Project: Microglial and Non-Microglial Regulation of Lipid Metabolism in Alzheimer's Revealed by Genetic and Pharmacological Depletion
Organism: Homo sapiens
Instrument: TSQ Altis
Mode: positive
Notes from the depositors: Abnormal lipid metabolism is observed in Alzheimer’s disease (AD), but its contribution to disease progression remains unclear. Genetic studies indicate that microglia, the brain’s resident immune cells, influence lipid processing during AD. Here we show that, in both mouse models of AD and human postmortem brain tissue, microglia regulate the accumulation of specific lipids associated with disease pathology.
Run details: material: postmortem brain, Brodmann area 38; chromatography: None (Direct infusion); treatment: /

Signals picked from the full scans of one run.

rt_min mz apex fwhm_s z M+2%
6.01 823.5 3.8e5 25 - -
6.01 821.0 3.4e5 3 - -
6.01 699.7 2.7e5 18 - -
6.01 910.1 2.7e5 14 - -
6.03 674.4 4.3e5 6 - -
6.03 718.6 3.2e5 5 - -
6.03 609.5 3.1e5 9 - -
6.03 937.3 2.7e5 30 - -
6.04 700.2 3.8e5 8 - -
6.04 880.0 2.8e5 25 - -
6.04 719.8 2.7e5 15 - -
6.04 720.8 2.7e5 10 - -
6.05 606.3 4.3e5 38 - -
6.05 711.7 3.6e5 4 - -
6.05 751.6 3.6e5 18 - -
6.05 728.6 3.5e5 19 - -
6.05 617.3 3.1e5 18 - -
6.05 927.6 2.9e5 19 - -
6.05 836.8 2.9e5 13 - -
6.05 857.5 2.7e5 35 - -
6.07 786.2 6.5e5 5 - -
6.07 913.8 4.6e5 27 1 -
6.07 725.7 4.1e5 19 - -
6.07 636.0 3.5e5 20 - -
6.07 826.2 3.1e5 15 - -
6.07 927.9 3.0e5 30 - -
6.07 721.5 2.9e5 28 - -
6.07 957.5 2.8e5 9 - -
6.08 710.4 5.4e5 26 - -
6.08 757.7 4.8e5 6 - -
6.08 772.8 4.1e5 5 - -
6.08 653.2 3.9e5 19 - -
6.08 619.8 3.1e5 21 - -
6.08 618.4 2.7e5 34 - -
6.09 718.4 3.3e5 12 - -
6.09 962.0 3.3e5 17 - -
6.09 633.0 2.9e5 14 - -
6.09 862.3 2.7e5 30 - -
6.09 637.8 2.6e5 10 - -
6.11 630.1 3.9e5 29 - -
6.11 689.4 3.5e5 16 - -
6.11 728.1 3.2e5 25 - -
6.11 963.7 2.7e5 14 - -
6.11 644.7 2.7e5 43 - -
6.11 858.8 2.7e5 12 - -
6.11 662.7 2.7e5 33 - -
6.11 668.6 2.6e5 23 - -
6.12 631.3 4.6e5 28 - -
6.12 732.8 3.9e5 65 - -
6.12 605.0 3.2e5 14 - -
6.12 663.5 3.2e5 57 - -
6.12 867.6 3.0e5 6 - -
6.12 890.7 3.0e5 31 - -
6.13 778.3 4.5e5 9 - -
6.13 704.5 3.8e5 28 - -
6.13 731.3 3.3e5 17 - -
6.13 645.7 2.9e5 6 - -
6.13 619.4 2.7e5 3 - -
6.13 986.7 2.7e5 14 - -
6.13 882.9 2.6e5 17 - -
6.15 703.6 3.3e5 23 - -
6.15 880.4 2.8e5 10 - -
6.15 643.5 2.7e5 18 - -
6.15 630.7 2.7e5 27 - -
6.16 638.8 3.8e5 7 - -
6.16 755.2 3.7e5 9 - -
6.16 698.9 3.6e5 22 - -
6.16 722.0 3.4e5 8 - -
6.16 632.6 3.3e5 5 - -
6.16 872.0 3.0e5 8 - -
6.16 878.6 3.0e5 28 - -
6.16 611.7 2.6e5 15 - -
6.17 697.7 3.9e5 10 - -
6.17 726.7 3.6e5 21 1 -
6.17 713.9 3.5e5 5 - -
6.17 633.8 2.8e5 21 - -
6.17 634.6 2.8e5 16 - -
6.19 746.3 4.8e5 5 - -
6.19 705.5 3.1e5 4 - -
6.19 911.7 3.1e5 8 - -
6.19 641.1 2.8e5 14 - -
6.19 904.8 2.7e5 16 - -
6.19 684.0 2.6e5 3 - -
6.20 645.5 4.3e5 25 - -
6.20 675.2 3.8e5 14 - -
6.20 858.5 3.2e5 21 1 -
6.20 704.9 3.2e5 18 - -
6.20 851.9 3.1e5 10 - -
6.20 657.9 3.1e5 6 - -
6.20 687.4 3.0e5 47 - -
6.20 643.0 2.9e5 59 - -
6.20 903.2 2.8e5 12 - -
6.20 639.9 2.7e5 22 - -
6.21 653.5 5.0e5 44 - -
6.21 722.2 4.9e5 13 - -
6.21 697.0 3.4e5 8 - -
6.21 720.9 2.6e5 18 - -
6.23 752.2 5.8e5 5 - -
6.23 852.6 3.7e5 43 - -
6.23 639.2 3.5e5 40 - -
